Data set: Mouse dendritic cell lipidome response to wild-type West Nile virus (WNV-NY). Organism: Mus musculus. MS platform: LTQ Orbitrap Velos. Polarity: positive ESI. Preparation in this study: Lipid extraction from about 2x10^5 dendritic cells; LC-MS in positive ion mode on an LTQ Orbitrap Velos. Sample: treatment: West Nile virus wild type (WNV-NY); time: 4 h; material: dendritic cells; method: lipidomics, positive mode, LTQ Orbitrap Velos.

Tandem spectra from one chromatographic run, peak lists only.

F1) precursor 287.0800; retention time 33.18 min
177.081: 1000
213.239: 69
217.053: 41
224.986: 55
245.294: 49
255.252: 61
259.291: 48
269.209: 419

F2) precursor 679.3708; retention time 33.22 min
309.309: 164
361.262: 74
397.353: 81
398.241: 142
483.251: 210
491.503: 151
506.444: 74
520.270: 72
535.362: 115
538.231: 290
551.486: 159
571.322: 132
591.526: 126
594.908: 303
599.612: 112
617.410: 209
625.580: 91
634.948: 103
643.136: 120
656.036: 94
661.341: 792
662.461: 1000

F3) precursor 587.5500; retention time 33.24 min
312.340: 189
334.178: 189
398.345: 251
438.178: 198
440.385: 247
443.140: 213
474.401: 233
487.093: 214
527.327: 486
529.511: 210
530.999: 366
542.945: 278
552.134: 411
555.461: 190
560.012: 276
565.387: 160
567.442: 234
569.311: 922
570.433: 1000
571.424: 224
576.434: 374
578.346: 951

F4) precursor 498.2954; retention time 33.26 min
123.005: 79
199.013: 74
217.067: 1000
255.110: 139
294.280: 91
302.312: 82
313.326: 184
328.351: 82
330.085: 80
345.271: 141
394.432: 78
435.364: 223
436.111: 88
438.175: 236
443.178: 312
453.252: 782
459.860: 200
463.030: 279
479.660: 87
480.335: 675
481.326: 960
492.011: 317

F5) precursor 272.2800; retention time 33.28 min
159.115: 868
160.111: 1000
254.201: 89
255.174: 91

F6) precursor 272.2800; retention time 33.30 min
159.110: 1000
160.192: 900
255.131: 82

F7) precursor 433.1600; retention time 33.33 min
208.976: 64
210.914: 104
239.053: 66
245.012: 62
269.009: 50
271.254: 60
279.101: 152
307.305: 42
312.212: 81
313.326: 102
318.916: 132
320.877: 1000
322.132: 67
322.908: 522
335.117: 89
377.050: 604
378.150: 73
397.021: 53
415.368: 239
416.240: 216

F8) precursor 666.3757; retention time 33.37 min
271.208: 72
279.117: 103
335.181: 117
433.157: 53
453.127: 59
509.190: 394
565.253: 177
621.316: 1000

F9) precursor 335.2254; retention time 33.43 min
148.943: 670
165.084: 61
195.047: 127
205.048: 1000
221.181: 120
223.043: 830
231.222: 78
233.120: 159
243.141: 115
244.028: 77
248.956: 118
251.216: 62
259.197: 55
261.117: 145
265.049: 201
271.256: 109
275.094: 106
279.205: 415
289.112: 117
305.284: 56
317.329: 699
318.259: 84

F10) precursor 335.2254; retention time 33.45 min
113.130: 72
123.052: 91
149.061: 188
191.187: 178
195.151: 176
201.169: 70
204.980: 471
207.164: 69
218.967: 122
223.271: 285
229.249: 80
233.137: 252
261.244: 81
275.263: 72
279.190: 555
293.139: 145
299.189: 206
307.279: 107
317.293: 1000
318.316: 442
319.662: 100
333.203: 209

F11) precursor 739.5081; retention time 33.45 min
170.058: 90
219.176: 320
285.156: 15
303.169: 119
521.338: 298
721.490: 20
739.508: 1000

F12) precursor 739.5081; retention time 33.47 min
219.099: 279
303.139: 132
521.383: 1000
522.399: 103
721.738: 111

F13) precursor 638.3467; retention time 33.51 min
337.027: 52
393.090: 93
394.094: 83
525.182: 66
526.188: 269
581.246: 121
582.251: 1000

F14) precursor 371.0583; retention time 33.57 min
129.093: 42
194.985: 245
259.220: 107
269.022: 40
295.081: 95
310.953: 72
329.018: 1000
353.067: 235
355.088: 456

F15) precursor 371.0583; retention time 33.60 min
129.068: 45
146.975: 40
194.990: 259
241.175: 43
259.241: 167
294.988: 138
310.965: 150
329.000: 1000
353.090: 273
355.035: 581
362.684: 48

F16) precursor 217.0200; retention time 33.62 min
60.025: 194
91.044: 76
111.135: 428
140.168: 101
155.151: 969
157.059: 830
159.128: 416
165.165: 120
176.091: 573
185.120: 135
189.092: 304
199.133: 1000
203.116: 155

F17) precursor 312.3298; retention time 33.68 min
74.092: 80
88.081: 134
109.031: 107
123.099: 101
135.101: 83
138.948: 105
156.981: 83
169.098: 85
181.044: 213
200.092: 897
206.156: 92
231.189: 103
239.929: 90
252.205: 166
254.239: 172
266.253: 109
267.142: 214
270.120: 189
277.248: 296
284.181: 212
294.274: 1000
295.330: 381

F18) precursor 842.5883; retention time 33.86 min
337.885: 255
344.992: 220
539.262: 220
559.585: 488
561.587: 208
580.226: 241
585.609: 453
588.698: 182
599.644: 237
601.495: 198
705.281: 375
728.133: 308
758.432: 289
787.460: 296
797.999: 262
799.441: 197
801.374: 294
807.711: 178
820.019: 211
824.210: 1000
824.814: 573
825.856: 288

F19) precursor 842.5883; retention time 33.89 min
453.360: 430
533.485: 354
537.509: 330
559.672: 444
561.093: 423
571.518: 746
572.414: 326
573.638: 559
585.736: 759
599.561: 423
696.226: 698
703.626: 489
757.163: 450
778.962: 296
781.603: 314
786.536: 440
798.923: 884
799.665: 321
806.842: 491
807.655: 300
824.462: 1000
825.723: 914

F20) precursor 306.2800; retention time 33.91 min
84.978: 47
112.996: 134
133.006: 93
136.068: 141
151.019: 183
170.167: 210
175.099: 68
179.167: 79
187.029: 83
194.866: 247
246.076: 321
248.093: 117
250.266: 72
263.155: 78
264.215: 70
268.227: 55
271.340: 105
278.280: 163
279.178: 41
288.223: 540
289.233: 1000
297.944: 431

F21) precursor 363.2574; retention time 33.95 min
148.969: 506
195.143: 93
247.076: 1000
265.226: 146
345.244: 171

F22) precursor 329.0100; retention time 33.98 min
98.985: 1000
174.994: 180
176.991: 79
195.038: 132
268.266: 129

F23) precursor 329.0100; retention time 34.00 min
174.960: 47
251.015: 391
252.975: 1000
311.350: 129

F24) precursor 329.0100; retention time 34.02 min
174.931: 104
177.017: 44
250.958: 611
252.922: 1000
268.205: 73
269.275: 43
311.133: 238

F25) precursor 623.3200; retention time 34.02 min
96.018: 26
101.863: 26
117.011: 104
154.884: 27
179.114: 27
216.149: 39
223.053: 41
224.058: 39
271.209: 69
272.212: 72
273.214: 51
279.116: 71
280.120: 54
336.185: 60
434.161: 110
435.163: 76
455.132: 48
492.226: 28
510.196: 56
511.197: 122
567.256: 35
623.323: 1000

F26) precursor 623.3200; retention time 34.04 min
241.212: 76
272.241: 96
273.207: 60
335.219: 73
336.157: 127
337.189: 83
352.225: 45
417.065: 442
433.330: 49
434.307: 138
435.248: 83
510.198: 165
511.251: 380
525.416: 53
563.290: 74
565.691: 77
566.391: 252
567.264: 1000
604.646: 60
605.292: 136
606.314: 79
614.497: 60

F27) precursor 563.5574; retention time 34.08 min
282.239: 1000
283.256: 125
433.526: 41
473.410: 64
479.188: 114
503.366: 81
504.539: 55
506.569: 43
519.316: 129
541.661: 56
545.362: 370
546.716: 250
555.472: 102

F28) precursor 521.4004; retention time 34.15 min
241.143: 65
251.299: 63
261.165: 71
285.345: 48
327.392: 67
365.269: 99
433.313: 97
437.018: 59
439.032: 65
444.350: 73
449.533: 81
451.457: 71
457.189: 66
459.236: 54
461.280: 290
463.377: 70
475.727: 98
476.448: 158
477.859: 177
503.374: 596
504.435: 1000
512.873: 103

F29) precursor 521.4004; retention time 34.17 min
223.228: 86
241.085: 153
283.303: 79
313.318: 97
375.309: 91
391.319: 95
393.801: 152
395.238: 82
436.324: 71
437.067: 117
449.521: 134
454.053: 113
463.097: 191
464.216: 78
476.309: 64
479.090: 163
489.363: 110
502.897: 232
503.498: 1000
504.448: 804
505.313: 209
512.454: 369

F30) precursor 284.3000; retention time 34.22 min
116.136: 66
149.983: 52
158.099: 125
165.031: 41
171.126: 58
184.128: 59
214.135: 75
228.143: 51
247.197: 91
248.275: 299
249.207: 530
256.187: 130
266.189: 489
267.178: 1000
268.142: 57
